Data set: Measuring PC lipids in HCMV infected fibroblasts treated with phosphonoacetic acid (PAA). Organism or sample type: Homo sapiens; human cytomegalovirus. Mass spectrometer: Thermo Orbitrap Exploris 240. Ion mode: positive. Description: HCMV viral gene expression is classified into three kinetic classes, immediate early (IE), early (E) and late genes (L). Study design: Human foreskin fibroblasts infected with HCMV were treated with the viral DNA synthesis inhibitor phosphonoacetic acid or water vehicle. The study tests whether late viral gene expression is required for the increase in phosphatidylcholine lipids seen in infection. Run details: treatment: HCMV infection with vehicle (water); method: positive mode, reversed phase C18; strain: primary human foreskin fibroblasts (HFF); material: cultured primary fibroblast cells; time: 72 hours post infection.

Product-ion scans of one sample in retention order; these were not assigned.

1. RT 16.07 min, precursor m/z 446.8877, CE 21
#m/z | height
174.9378 | 10000
149.0234 | 8101
257.3217 | 3916
290.2767 | 3660
326.8559 | 3447
63.0709 | 3254
103.1339 | 3225
75.9337 | 3203

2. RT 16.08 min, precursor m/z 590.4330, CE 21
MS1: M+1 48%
#m/z | height
102.1276 | 10000
590.4316 | 2368
330.9755 | 1869
111.1251 | 1708
120.9732 | 1597
334.0431 | 1578
64.9775 | 1517
246.1307 | 1515
497.1380 | 1512
86.0607 | 1484
394.9306 | 1475
77.9553 | 1456
401.2167 | 1406
110.1424 | 1401

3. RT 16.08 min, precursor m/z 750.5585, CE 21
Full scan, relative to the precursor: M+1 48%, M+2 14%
#m/z | height
88.1120 | 10000
750.5583 | 6089
607.3901 | 170
663.4550 | 121

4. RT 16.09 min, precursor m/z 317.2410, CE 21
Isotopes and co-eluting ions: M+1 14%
#m/z | height
102.1276 | 10000
299.1603 | 1071
63.9220 | 801
111.0642 | 734

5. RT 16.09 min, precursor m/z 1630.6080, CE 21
#m/z | height
941.7502 | 10000
458.4278 | 9658
1295.4163 | 9326
1391.2198 | 9214
185.9083 | 9155
331.2512 | 9087
1280.9730 | 8970
591.7558 | 8203
151.0300 | 8013
391.9571 | 8013
625.1219 | 7725
346.8072 | 7720
193.0217 | 7637

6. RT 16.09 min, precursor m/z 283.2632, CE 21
#m/z | height
283.2630 | 10000
89.0598 | 1367
124.0167 | 659
263.9404 | 595

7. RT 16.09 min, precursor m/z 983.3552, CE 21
#m/z | height
108.0881 | 10000
403.1042 | 8521
110.1264 | 8296
124.1350 | 8130

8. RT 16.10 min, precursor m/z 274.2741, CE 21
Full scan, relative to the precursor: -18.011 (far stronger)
#m/z | height
274.2742 | 10000
126.9525 | 604
125.8151 | 540
173.3608 | 536
77.5086 | 476
82.1988 | 462
173.7256 | 450

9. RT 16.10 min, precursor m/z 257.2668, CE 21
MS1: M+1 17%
#m/z | height
257.2668 | 10000
196.0048 | 204
194.0088 | 171
195.0113 | 115
63.9265 | 85
248.2381 | 75

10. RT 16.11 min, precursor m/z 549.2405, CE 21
#m/z | height
413.2665 | 10000
104.1433 | 5312
270.8430 | 4958
535.9280 | 4888
58.9530 | 4597

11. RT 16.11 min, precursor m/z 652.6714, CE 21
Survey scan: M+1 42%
#m/z | height
88.1121 | 10000
652.6705 | 2722
565.5629 | 797
246.9031 | 644
92.0668 | 619
452.4484 | 607
238.7510 | 606
357.0411 | 596
293.8201 | 567

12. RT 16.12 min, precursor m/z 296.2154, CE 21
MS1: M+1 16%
#m/z | height
296.2154 | 10000
207.1855 | 4263
125.1072 | 2061
239.1581 | 65
83.0858 | 64
